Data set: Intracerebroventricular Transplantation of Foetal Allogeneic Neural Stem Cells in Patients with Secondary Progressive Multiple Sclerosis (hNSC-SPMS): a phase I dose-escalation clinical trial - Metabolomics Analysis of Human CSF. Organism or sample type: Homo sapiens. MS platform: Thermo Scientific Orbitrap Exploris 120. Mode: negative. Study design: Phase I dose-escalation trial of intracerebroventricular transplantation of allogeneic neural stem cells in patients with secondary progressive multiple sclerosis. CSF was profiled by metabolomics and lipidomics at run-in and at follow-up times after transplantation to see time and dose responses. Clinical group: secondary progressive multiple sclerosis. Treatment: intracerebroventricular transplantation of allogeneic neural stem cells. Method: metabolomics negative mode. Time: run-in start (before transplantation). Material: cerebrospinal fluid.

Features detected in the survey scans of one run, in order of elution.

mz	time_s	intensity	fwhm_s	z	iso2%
403.234	113	6.9e4	1	-	-
82.954	113	6.7e4	6	-	-
300.102	113	7.2e5	6	1	-
461.116	113	6.7e5	20	-	-
253.145	113	4.0e5	1	-	-
225.150	113	3.7e5	1	-	-
209.155	113	8.1e4	2	-	-
321.081	114	2.7e5	6	-	-
320.190	114	2.1e5	1	-	-
162.020	114	1.7e5	2	-	-
233.046	114	1.1e5	1	-	-
587.307	114	1.1e5	2	-	-
297.065	114	1.0e5	8	-	-
275.114	114	9.4e4	2	-	-
387.202	114	8.0e4	2	-	-
95.025	114	6.6e4	4	-	-
207.106	114	8.9e5	5	1	-
243.160	114	3.0e5	1	-	-
199.134	114	2.7e5	6	-	-
521.137	114	2.6e5	21	-	-
194.906	114	1.5e5	8	-	-
446.170	114	7.9e4	3	-	-
341.180	114	7.6e4	2	-	-
136.017	114	2.1e5	1	-	-
135.045	114	3.0e5	3	-	-
116.972	114	1.5e5	6	-	-
267.124	114	1.5e5	2	-	-
317.161	114	7.2e4	5	-	-
182.989	115	3.6e5	2	-	-
155.071	115	1.3e5	2	-	-
338.060	115	1.2e5	9	-	-
94.925	115	7.8e4	5	-	-
224.804	115	6.8e4	2	-	-
279.013	115	1.1e6	1	-	-
301.006	115	9.9e5	1	-	-
301.060	115	8.3e5	1	-	-
288.044	115	3.9e5	1	-	-
291.016	115	3.7e5	1	-	-
373.045	115	3.6e5	1	-	-
278.015	115	3.5e5	1	-	-
462.116	115	2.1e5	19	-	-
302.005	115	2.1e5	2	-	-
313.114	115	2.0e5	9	-	-
375.024	115	1.9e5	2	-	-
298.046	115	1.4e5	1	-	-
113.024	115	1.1e5	28	-	-
305.161	115	1.0e5	2	-	-
371.084	115	7.6e4	12	-	-
89.024	115	8.2e5	2	-	-
355.011	115	1.9e5	2	-	-
359.187	115	1.6e5	2	-	-
314.083	115	7.2e4	4	-	-
150.009	115	1.1e6	1	-	-
91.022	115	5.2e5	1	-	-
212.046	115	4.7e5	1	-	-
353.014	115	4.7e5	2	-	-
309.138	115	3.3e5	1	-	-
235.119	115	3.0e5	1	-	-
329.197	115	2.9e5	2	-	-
169.034	115	2.6e5	1	-	-
74.991	115	2.1e5	2	-	-
174.887	115	1.1e5	1	-	-
641.091	115	9.8e4	10	-	-
358.993	115	9.8e4	2	-	-
251.129	115	8.7e4	2	-	-
99.009	115	8.5e4	4	-	-
93.001	115	8.1e4	2	-	-
307.159	116	5.9e5	1	-	-
156.991	116	2.8e5	9	-	-
129.056	116	2.0e5	5	-	-
187.010	116	1.5e5	2	-	-
193.087	116	1.4e5	2	-	-
301.129	116	1.3e5	2	-	-
380.033	116	1.1e5	2	-	-
104.954	116	1.0e5	3	-	-
315.145	116	8.9e4	4	-	-
262.098	116	9.1e5	1	-	-
237.062	116	4.9e5	1	-	-
177.041	116	2.0e5	1	-	-
125.899	116	1.9e5	12	-	-
375.166	116	1.7e5	2	-	-
309.153	116	1.5e5	2	-	-
282.995	116	1.2e5	2	-	-
457.365	116	7.7e4	3	-	-
209.004	116	6.9e4	11	-	-
300.026	116	9.0e5	2	-	-
181.036	116	6.6e5	1	-	-
601.323	116	4.5e5	1	1	-
91.022	116	3.1e5	4	-	-
227.041	116	2.7e5	1	-	-
169.087	116	2.2e5	1	-	-
167.020	116	2.0e5	2	-	-
593.122	116	1.6e5	11	-	-
327.145	116	6.6e4	6	-	-
291.016	117	1.1e6	1	-	-
279.013	117	7.7e5	1	-	-
301.006	117	7.2e5	1	-	-
226.007	117	6.7e5	1	-	-
447.064	117	6.4e5	1	-	-
227.004	117	4.9e5	1	-	-
